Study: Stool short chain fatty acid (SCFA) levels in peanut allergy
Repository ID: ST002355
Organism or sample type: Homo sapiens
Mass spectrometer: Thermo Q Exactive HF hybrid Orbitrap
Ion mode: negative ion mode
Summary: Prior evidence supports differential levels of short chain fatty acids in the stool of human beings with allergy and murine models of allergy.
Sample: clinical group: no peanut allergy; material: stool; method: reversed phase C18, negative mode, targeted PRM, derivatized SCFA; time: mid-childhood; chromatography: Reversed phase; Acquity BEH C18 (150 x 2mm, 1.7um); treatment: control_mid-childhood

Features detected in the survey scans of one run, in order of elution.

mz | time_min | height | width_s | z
166.9260 | 8.96 | 3.9e3 | 5 | -
437.0987 | 8.97 | 2.5e4 | 3 | 1
365.8894 | 8.97 | 4.4e3 | 2 | -
301.9346 | 8.97 | 4.3e3 | 14 | -
278.9217 | 8.97 | 3.8e3 | 9 | -
199.9209 | 8.98 | 1.4e4 | 59 | -
196.9465 | 8.98 | 1.3e4 | 2 | -
498.0129 | 8.98 | 4.1e3 | 3 | -
309.8568 | 8.98 | 8.3e3 | 58 | -
263.8897 | 8.99 | 4.2e3 | 16 | -
379.9223 | 8.99 | 4.0e3 | 11 | -
447.1276 | 8.99 | 4.7e3 | 3 | -
237.1108 | 9.00 | 1.6e4 | 4 | -
219.9310 | 9.00 | 4.1e3 | 2 | -
343.8675 | 9.00 | 1.1e4 | 59 | -
180.0297 | 9.00 | 5.0e3 | 18 | -
433.8371 | 9.00 | 4.6e3 | 55 | -
222.9835 | 9.00 | 4.5e3 | 52 | -
329.1107 | 9.00 | 4.5e3 | 2 | -
340.8865 | 9.00 | 4.1e3 | 10 | -
248.8912 | 9.00 | 4.1e3 | 12 | -
154.0137 | 9.00 | 3.8e3 | 7 | -
334.1026 | 9.01 | 8.4e3 | 3 | -
363.0059 | 9.01 | 6.4e3 | 2 | -
379.8214 | 9.01 | 4.2e3 | 15 | -
196.9465 | 9.01 | 1.2e4 | 3 | -
365.0035 | 9.01 | 4.5e3 | 2 | -
265.9108 | 9.02 | 2.1e4 | 59 | -
157.8715 | 9.02 | 7.3e3 | 8 | -
320.9040 | 9.02 | 5.9e3 | 57 | -
255.8223 | 9.02 | 4.9e3 | 44 | -
314.8511 | 9.02 | 4.3e3 | 24 | -
310.8624 | 9.02 | 4.2e3 | 6 | -
230.7662 | 9.02 | 4.2e3 | 12 | -
163.0393 | 9.02 | 4.0e3 | 9 | -
372.1572 | 9.02 | 3.8e3 | 7 | -
156.9245 | 9.02 | 3.8e3 | 7 | -
296.9819 | 9.02 | 3.7e3 | 3 | -
341.1259 | 9.02 | 1.6e4 | 3 | -
280.8986 | 9.02 | 1.4e4 | 47 | -
174.9968 | 9.02 | 6.1e3 | 5 | -
181.0160 | 9.02 | 4.7e3 | 5 | -
198.9662 | 9.02 | 4.3e3 | 13 | -
249.0305 | 9.02 | 4.3e3 | 9 | -
397.8264 | 9.02 | 4.0e3 | 12 | -
455.1193 | 9.02 | 7.6e3 | 3 | -
344.1448 | 9.02 | 5.6e3 | 2 | -
213.0150 | 9.03 | 1.4e4 | 23 | -
171.8313 | 9.03 | 4.9e3 | 9 | -
154.9320 | 9.03 | 4.5e3 | 55 | -
161.9128 | 9.03 | 3.9e3 | 7 | -
311.0963 | 9.04 | 6.3e3 | 5 | -
334.8809 | 9.04 | 5.5e3 | 31 | -
387.1151 | 9.04 | 3.8e3 | 3 | -
489.8716 | 9.04 | 4.8e3 | 52 | -
268.0765 | 9.05 | 1.1e4 | 3 | -
355.1589 | 9.05 | 7.5e3 | 16 | -
324.8592 | 9.05 | 4.5e3 | 12 | -
382.0697 | 9.05 | 4.0e3 | 2 | -
387.8759 | 9.05 | 4.5e3 | 8 | -
196.9465 | 9.06 | 1.1e4 | 2 | -
157.8715 | 9.06 | 5.8e3 | 5 | -
181.0158 | 9.06 | 4.6e3 | 10 | -
215.8683 | 9.07 | 1.4e4 | 59 | -
367.1588 | 9.07 | 1.3e4 | 3 | -
189.9207 | 9.07 | 9.9e3 | 57 | -
444.8916 | 9.07 | 4.4e3 | 34 | -
310.8624 | 9.07 | 4.1e3 | 8 | -
244.9479 | 9.08 | 4.7e3 | 57 | -
196.9465 | 9.09 | 1.2e4 | 3 | -
171.8313 | 9.09 | 4.8e3 | 5 | -
357.1746 | 9.09 | 2.1e4 | 5 | 1
172.0973 | 9.09 | 8.7e3 | 59 | -
342.8731 | 9.10 | 3.8e3 | 16 | -
169.8329 | 9.10 | 1.2e4 | 32 | -
344.9794 | 9.11 | 6.1e3 | 6 | -
271.9246 | 9.11 | 5.5e3 | 2 | -
401.1219 | 9.12 | 2.4e4 | 3 | 1
166.9261 | 9.12 | 5.0e3 | 6 | -
254.9059 | 9.12 | 4.0e3 | 7 | -
157.8716 | 9.12 | 5.0e3 | 3 | -
252.8838 | 9.12 | 4.0e3 | 6 | -
235.9896 | 9.13 | 9.2e3 | 2 | -
174.9960 | 9.13 | 6.7e3 | 3 | -
207.9840 | 9.13 | 3.7e3 | 7 | -
296.9979 | 9.13 | 1.3e4 | 3 | -
265.8512 | 9.13 | 8.6e3 | 58 | -
365.8895 | 9.13 | 5.1e3 | 9 | -
227.1288 | 9.13 | 4.3e3 | 9 | -
170.8326 | 9.13 | 4.2e3 | 2 | -
308.1567 | 9.14 | 2.3e4 | 4 | -
325.1119 | 9.14 | 1.2e4 | 4 | -
190.9468 | 9.14 | 5.9e3 | 18 | -
298.9437 | 9.14 | 4.4e3 | 10 | -
241.9137 | 9.14 | 4.1e3 | 14 | -
179.8918 | 9.14 | 3.9e3 | 7 | -
442.1487 | 9.14 | 1.9e4 | 3 | 1
160.9347 | 9.14 | 7.9e3 | 23 | -
246.1579 | 9.14 | 7.9e3 | 4 | -
280.1313 | 9.14 | 5.2e3 | 3 | -
342.0515 | 9.15 | 1.3e4 | 4 | -
157.8715 | 9.15 | 6.7e3 | 1 | -
291.1665 | 9.15 | 6.2e3 | 3 | -
381.1359 | 9.15 | 4.0e3 | 5 | -
358.1476 | 9.16 | 1.7e4 | 3 | -
167.8360 | 9.16 | 1.5e4 | 32 | -
285.9739 | 9.16 | 9.6e3 | 4 | -
329.8388 | 9.16 | 9.4e3 | 58 | -
390.1790 | 9.16 | 6.4e3 | 2 | -
183.9126 | 9.16 | 5.0e3 | 18 | -
184.8892 | 9.16 | 4.0e3 | 44 | -
243.1480 | 9.16 | 1.1e4 | 4 | -
219.9499 | 9.16 | 4.3e3 | 17 | -
181.9466 | 9.16 | 4.1e3 | 6 | -
296.9819 | 9.16 | 4.1e3 | 5 | -
322.8935 | 9.16 | 3.9e3 | 6 | -
377.8443 | 9.17 | 5.5e3 | 25 | -
266.1149 | 9.17 | 4.4e3 | 4 | -
261.8512 | 9.17 | 2.3e4 | 60 | -
311.1327 | 9.17 | 2.2e4 | 7 | 1
182.9210 | 9.17 | 7.8e3 | 22 | -
324.1762 | 9.17 | 7.5e3 | 3 | -
401.8859 | 9.17 | 6.4e3 | 11 | -
157.8717 | 9.17 | 6.3e3 | 2 | -
386.8628 | 9.17 | 5.2e3 | 55 | -
320.8713 | 9.17 | 4.4e3 | 4 | -
160.9820 | 9.17 | 4.0e3 | 4 | -
250.1450 | 9.18 | 9.8e3 | 58 | -
433.8715 | 9.18 | 8.8e3 | 59 | -
163.8967 | 9.18 | 8.7e3 | 55 | -
322.8872 | 9.18 | 7.4e3 | 58 | -
323.9008 | 9.18 | 4.1e3 | 4 | -
249.0301 | 9.18 | 3.8e3 | 3 | -
443.0964 | 9.18 | 1.8e4 | 3 | -
297.2436 | 9.18 | 4.3e3 | 3 | -
438.1692 | 9.18 | 4.0e3 | 2 | -
327.8597 | 9.18 | 3.8e3 | 1 | -
215.0096 | 9.19 | 2.5e4 | 2 | -
415.1379 | 9.19 | 1.3e4 | 3 | -
171.8314 | 9.19 | 5.3e3 | 7 | -
315.8337 | 9.19 | 3.9e3 | 3 | -
253.9037 | 9.19 | 5.0e3 | 22 | -
321.1574 | 9.19 | 8.3e3 | 3 | -
324.8825 | 9.19 | 4.2e3 | 2 | -
262.9120 | 9.20 | 2.5e4 | 59 | -
366.1442 | 9.20 | 1.1e4 | 18 | -
334.9929 | 9.20 | 8.6e3 | 2 | -
275.0753 | 9.20 | 4.7e3 | 3 | -
222.9836 | 9.20 | 3.8e3 | 2 | -
299.1000 | 9.20 | 2.6e4 | 3 | -
296.9979 | 9.20 | 1.4e4 | 3 | -
355.1226 | 9.20 | 7.1e3 | 5 | -
242.8748 | 9.20 | 7.1e3 | 16 | -
282.1099 | 9.20 | 6.2e3 | 2 | -
435.1503 | 9.20 | 5.6e3 | 2 | -
332.9952 | 9.21 | 1.1e4 | 2 | -
277.1845 | 9.21 | 1.8e4 | 9 | -
371.1538 | 9.21 | 1.6e4 | 5 | -
274.0782 | 9.21 | 1.3e4 | 2 | -
335.8968 | 9.21 | 5.9e3 | 5 | -
327.1916 | 9.21 | 5.6e3 | 6 | -
408.2245 | 9.21 | 5.2e3 | 2 | -
156.8942 | 9.21 | 4.4e3 | 6 | -
179.0344 | 9.21 | 4.2e3 | 12 | -
235.8615 | 9.22 | 8.9e3 | 4 | -
237.1012 | 9.22 | 8.7e3 | 3 | -
291.8840 | 9.22 | 6.4e3 | 32 | -
461.1601 | 9.22 | 6.3e3 | 7 | -
304.0919 | 9.22 | 4.9e3 | 2 | -
156.9245 | 9.22 | 4.2e3 | 6 | -
297.0618 | 9.22 | 3.9e3 | 2 | -
265.1482 | 9.22 | 5.7e3 | 12 | -
271.9214 | 9.23 | 2.2e4 | 60 | -
153.9325 | 9.23 | 8.7e3 | 11 | -
388.8791 | 9.23 | 6.0e3 | 54 | -
300.1525 | 9.23 | 5.3e3 | 16 | -
369.8613 | 9.23 | 3.8e3 | 9 | -
397.0790 | 9.23 | 3.7e3 | 2 | -
232.7640 | 9.23 | 9.6e3 | 3 | -
166.9236 | 9.24 | 2.1e4 | 62 | -
308.9166 | 9.24 | 1.5e4 | 60 | -
433.1283 | 9.24 | 1.4e4 | 11 | -
314.8743 | 9.24 | 8.2e3 | 8 | -
157.8717 | 9.24 | 7.8e3 | 2 | -
209.9266 | 9.24 | 1.8e4 | 63 | -
372.9020 | 9.24 | 1.4e4 | 1 | -
312.1724 | 9.26 | 2.0e4 | 25 | -
170.9848 | 9.26 | 1.0e4 | 2 | -
309.1540 | 9.27 | 2.1e4 | 6 | -
456.0759 | 9.27 | 1.9e4 | 5 | -
388.0884 | 9.27 | 1.5e4 | 5 | -
381.1359 | 9.28 | 2.5e4 | 4 | -
448.0423 | 9.28 | 1.8e4 | 6 | -
151.0392 | 9.28 | 1.6e4 | 16 | -
289.1540 | 9.29 | 2.4e4 | 4 | -
306.1440 | 9.29 | 2.1e4 | 4 | -
232.9319 | 9.29 | 1.5e4 | 8 | -
362.0907 | 9.29 | 2.5e4 | 2 | -
332.9222 | 9.30 | 2.6e4 | 6 | -
196.9465 | 9.31 | 1.9e4 | 10 | -
308.9166 | 9.31 | 1.8e4 | 13 | -
208.0724 | 9.31 | 1.4e4 | 3 | -
443.8659 | 9.32 | 2.1e4 | 4 | -
288.9007 | 9.32 | 1.4e4 | 1 | -
272.8992 | 9.32 | 1.4e4 | 4 | -
374.9070 | 9.32 | 2.1e4 | 13 | -
240.9288 | 9.32 | 2.1e4 | 13 | -
283.9136 | 9.32 | 1.3e4 | 12 | -
224.9992 | 9.32 | 1.3e4 | 11 | -
403.8787 | 9.32 | 1.0e4 | 11 | -
180.8991 | 9.32 | 8.8e3 | 5 | -
300.9025 | 9.33 | 1.8e4 | 12 | -
232.7640 | 9.33 | 1.3e4 | 4 | -
447.1277 | 9.33 | 1.1e4 | 2 | -
157.8715 | 9.33 | 9.2e3 | 2 | -
154.9179 | 9.33 | 9.1e3 | 10 | -
229.8743 | 9.33 | 8.8e3 | 5 | -
300.9322 | 9.33 | 8.1e3 | 6 | -
200.9329 | 9.33 | 7.9e3 | 4 | -
365.8837 | 9.33 | 1.9e4 | 13 | -
208.9314 | 9.33 | 1.4e4 | 13 | -
468.8973 | 9.33 | 7.3e3 | 8 | -
221.9027 | 9.33 | 6.5e3 | 11 | -
433.1284 | 9.34 | 1.6e4 | 13 | -
232.9351 | 9.34 | 1.6e4 | 12 | -
361.8728 | 9.34 | 1.3e4 | 11 | -
237.1014 | 9.34 | 1.2e4 | 3 | -
267.9090 | 9.34 | 1.1e4 | 10 | -
379.1566 | 9.34 | 8.5e3 | 11 | -
273.9187 | 9.34 | 7.5e3 | 10 | -
339.9094 | 9.34 | 6.9e3 | 2 | -
240.9110 | 9.34 | 6.2e3 | 10 | -
247.9238 | 9.34 | 1.1e4 | 9 | -
309.8568 | 9.34 | 9.4e3 | 10 | -
286.9084 | 9.34 | 8.9e3 | 11 | -
214.1074 | 9.34 | 8.3e3 | 5 | -
309.8800 | 9.34 | 7.9e3 | 10 | -
226.9275 | 9.34 | 6.4e3 | 10 | -
180.9295 | 9.34 | 5.7e3 | 11 | -
223.9019 | 9.34 | 5.1e3 | 9 | -
332.9952 | 9.35 | 1.4e4 | 3 | -
315.1242 | 9.35 | 1.3e4 | 4 | -
234.9119 | 9.35 | 1.2e4 | 11 | -
282.1098 | 9.35 | 1.1e4 | 2 | -
334.9117 | 9.35 | 6.0e3 | 9 | -
323.9097 | 9.35 | 5.8e3 | 10 | -
292.9873 | 9.35 | 5.8e3 | 9 | -
183.9126 | 9.35 | 4.7e3 | 1 | -
196.8850 | 9.35 | 4.5e3 | 4 | -
411.8553 | 9.35 | 4.0e3 | 9 | -
246.9652 | 9.35 | 8.0e3 | 10 | -
219.9499 | 9.35 | 5.6e3 | 9 | -
241.9138 | 9.35 | 4.8e3 | 7 | -
156.8942 | 9.35 | 4.2e3 | 3 | -
343.1590 | 9.36 | 1.0e4 | 11 | -
189.9207 | 9.36 | 9.3e3 | 12 | -
160.9347 | 9.36 | 9.0e3 | 10 | -
334.9928 | 9.36 | 8.3e3 | 2 | -
287.9059 | 9.36 | 6.4e3 | 9 | -
273.1711 | 9.36 | 6.1e3 | 3 | -
324.8824 | 9.36 | 4.6e3 | 4 | -
187.9340 | 9.36 | 4.6e3 | 10 | -
342.8732 | 9.36 | 4.6e3 | 2 | -
427.8591 | 9.36 | 4.5e3 | 6 | -
391.8973 | 9.36 | 4.2e3 | 9 | -
249.0303 | 9.36 | 3.7e3 | 1 | -
339.1428 | 9.36 | 9.4e3 | 7 | -
233.9468 | 9.36 | 8.4e3 | 10 | -
250.8876 | 9.36 | 8.1e3 | 11 | -
327.1277 | 9.36 | 6.9e3 | 7 | -
174.9965 | 9.36 | 6.3e3 | 3 | -
216.9370 | 9.36 | 6.0e3 | 9 | -
361.2027 | 9.36 | 5.9e3 | 2 | -
297.2439 | 9.36 | 4.8e3 | 3 | -
234.1582 | 9.36 | 4.1e3 | 2 | -
399.9202 | 9.37 | 8.6e3 | 11 | -
438.8744 | 9.37 | 4.8e3 | 6 | -
334.8809 | 9.37 | 4.5e3 | 9 | -
222.9836 | 9.37 | 4.0e3 | 4 | -
215.0097 | 9.37 | 2.6e4 | 1 | -
253.9552 | 9.37 | 1.5e4 | 11 | -
215.8683 | 9.37 | 1.2e4 | 11 | -
163.8967 | 9.37 | 8.1e3 | 10 | -
230.8999 | 9.37 | 5.5e3 | 10 | -
305.9181 | 9.37 | 4.9e3 | 10 | -
387.1153 | 9.37 | 4.2e3 | 4 | -
161.9129 | 9.37 | 4.1e3 | 5 | -
286.9701 | 9.37 | 3.8e3 | 2 | -
262.9120 | 9.38 | 2.6e4 | 15 | -
265.8513 | 9.38 | 8.2e3 | 10 | -
271.1556 | 9.38 | 7.1e3 | 4 | -
363.8699 | 9.38 | 4.9e3 | 9 | -
248.8999 | 9.38 | 4.1e3 | 1 | -
310.8626 | 9.38 | 4.0e3 | 2 | -
302.8993 | 9.38 | 9.5e3 | 11 | -
267.8483 | 9.38 | 6.6e3 | 10 | -
322.9047 | 9.38 | 6.5e3 | 10 | -
176.9224 | 9.38 | 5.7e3 | 10 | -
226.1529 | 9.38 | 4.8e3 | 5 | -
230.9089 | 9.38 | 4.3e3 | 7 | -
261.8927 | 9.38 | 4.2e3 | 7 | -
213.9185 | 9.38 | 4.2e3 | 7 | -
217.9280 | 9.39 | 1.6e4 | 3 | -
154.9228 | 9.39 | 1.2e4 | 12 | -
157.8715 | 9.39 | 6.0e3 | 4 | -
291.8841 | 9.39 | 5.9e3 | 9 | -
359.8716 | 9.39 | 4.9e3 | 10 | -
199.0972 | 9.39 | 4.1e3 | 9 | -
171.8313 | 9.39 | 4.0e3 | 3 | -
160.9820 | 9.39 | 3.9e3 | 3 | -
152.9246 | 9.39 | 2.3e4 | 15 | -
275.8800 | 9.39 | 2.1e4 | 13 | -
201.9058 | 9.39 | 1.2e4 | 12 | -
154.9730 | 9.39 | 1.0e4 | 11 | -
307.8909 | 9.39 | 9.7e3 | 11 | -
279.9550 | 9.39 | 7.5e3 | 10 | -
425.1624 | 9.39 | 5.5e3 | 4 | -
350.8588 | 9.39 | 5.0e3 | 9 | -
171.0269 | 9.39 | 3.9e3 | 8 | -
188.8872 | 9.39 | 3.8e3 | 2 | -
349.9379 | 9.39 | 2.5e4 | 12 | -
215.9300 | 9.39 | 1.4e4 | 3 | -
182.8995 | 9.40 | 9.9e3 | 10 | -
427.1113 | 9.40 | 5.4e3 | 6 | -
355.8624 | 9.40 | 4.4e3 | 2 | -
255.8223 | 9.40 | 4.3e3 | 9 | -
150.9461 | 9.40 | 4.2e3 | 7 | -
327.9743 | 9.40 | 1.1e4 | 12 | -
205.8394 | 9.40 | 1.0e4 | 10 | -
329.8388 | 9.40 | 9.6e3 | 10 | -
169.8330 | 9.40 | 9.6e3 | 8 | -
245.2297 | 9.40 | 8.2e3 | 3 | -
318.8752 | 9.40 | 6.5e3 | 10 | -
339.9089 | 9.40 | 5.5e3 | 7 | -
191.1073 | 9.40 | 4.8e3 | 7 | -
318.9525 | 9.40 | 4.0e3 | 2 | -
267.8873 | 9.40 | 3.8e3 | 3 | -
320.8912 | 9.41 | 1.6e4 | 12 | -
167.8360 | 9.41 | 1.2e4 | 8 | -
321.1573 | 9.41 | 4.8e3 | 3 | -
194.9055 | 9.41 | 4.0e3 | 3 | -
241.8826 | 9.41 | 1.0e4 | 10 | -
488.8292 | 9.41 | 6.0e3 | 9 | -
320.9041 | 9.41 | 5.5e3 | 10 | -
262.8515 | 9.41 | 4.0e3 | 7 | -
179.0344 | 9.41 | 3.9e3 | 5 | -
265.9109 | 9.42 | 2.0e4 | 11 | -
235.9905 | 9.42 | 8.6e3 | 5 | -
477.0113 | 9.42 | 5.9e3 | 1 | -
297.2442 | 9.42 | 5.3e3 | 7 | -
341.1796 | 9.42 | 4.2e3 | 6 | -
332.0772 | 9.42 | 1.1e4 | 3 | -
449.0161 | 9.42 | 7.5e3 | 2 | -
466.9529 | 9.42 | 6.5e3 | 3 | -
321.9040 | 9.42 | 4.7e3 | 10 | -
352.8726 | 9.42 | 4.4e3 | 3 | -
234.1581 | 9.42 | 4.4e3 | 6 | -
184.8951 | 9.42 | 4.2e3 | 3 | -
325.8625 | 9.43 | 7.8e3 | 10 | -
426.9631 | 9.43 | 7.1e3 | 2 | -
464.9552 | 9.43 | 6.0e3 | 3 | -
156.0658 | 9.43 | 5.7e3 | 10 | -
255.9220 | 9.43 | 5.5e3 | 9 | -
428.9611 | 9.43 | 5.2e3 | 2 | -
476.0028 | 9.43 | 5.2e3 | 3 | -
467.0551 | 9.43 | 4.5e3 | 2 | -
423.1000 | 9.43 | 4.3e3 | 3 | -
309.8704 | 9.43 | 4.2e3 | 8 | -
307.8753 | 9.43 | 3.9e3 | 5 | -
182.9210 | 9.44 | 7.6e3 | 9 | -
420.8418 | 9.44 | 1.3e4 | 12 | -
198.0789 | 9.44 | 5.7e3 | 10 | -
386.8629 | 9.44 | 5.0e3 | 8 | -
264.9096 | 9.44 | 4.8e3 | 9 | -
219.9231 | 9.44 | 4.4e3 | 3 | -
312.1724 | 9.44 | 1.7e4 | 13 | -
301.9185 | 9.44 | 1.2e4 | 12 | -
250.9649 | 9.44 | 7.4e3 | 10 | -
372.9022 | 9.44 | 7.0e3 | 9 | -
154.9320 | 9.44 | 4.3e3 | 9 | -
371.1538 | 9.45 | 2.3e4 | 9 | -
280.8986 | 9.45 | 1.5e4 | 9 | -
199.9209 | 9.45 | 1.3e4 | 11 | -
343.9064 | 9.45 | 1.1e4 | 12 | -
207.8365 | 9.45 | 1.1e4 | 9 | -
265.8902 | 9.45 | 8.9e3 | 10 | -
277.8770 | 9.45 | 8.1e3 | 10 | -
417.1173 | 9.45 | 7.8e3 | 2 | -
174.9966 | 9.45 | 6.1e3 | 7 | -
298.8877 | 9.45 | 4.9e3 | 9 | -
488.0815 | 9.46 | 5.6e3 | 9 | -
273.9236 | 9.46 | 4.7e3 | 8 | -
225.9156 | 9.46 | 4.6e3 | 9 | -
314.8511 | 9.46 | 3.8e3 | 3 | -
213.9108 | 9.46 | 1.0e4 | 11 | -
304.9179 | 9.47 | 5.8e3 | 9 | -
400.0690 | 9.47 | 3.7e3 | 1 | -
372.1573 | 9.47 | 5.2e3 | 8 | -
210.9162 | 9.47 | 5.1e3 | 9 | -
397.0788 | 9.47 | 4.8e3 | 8 | -
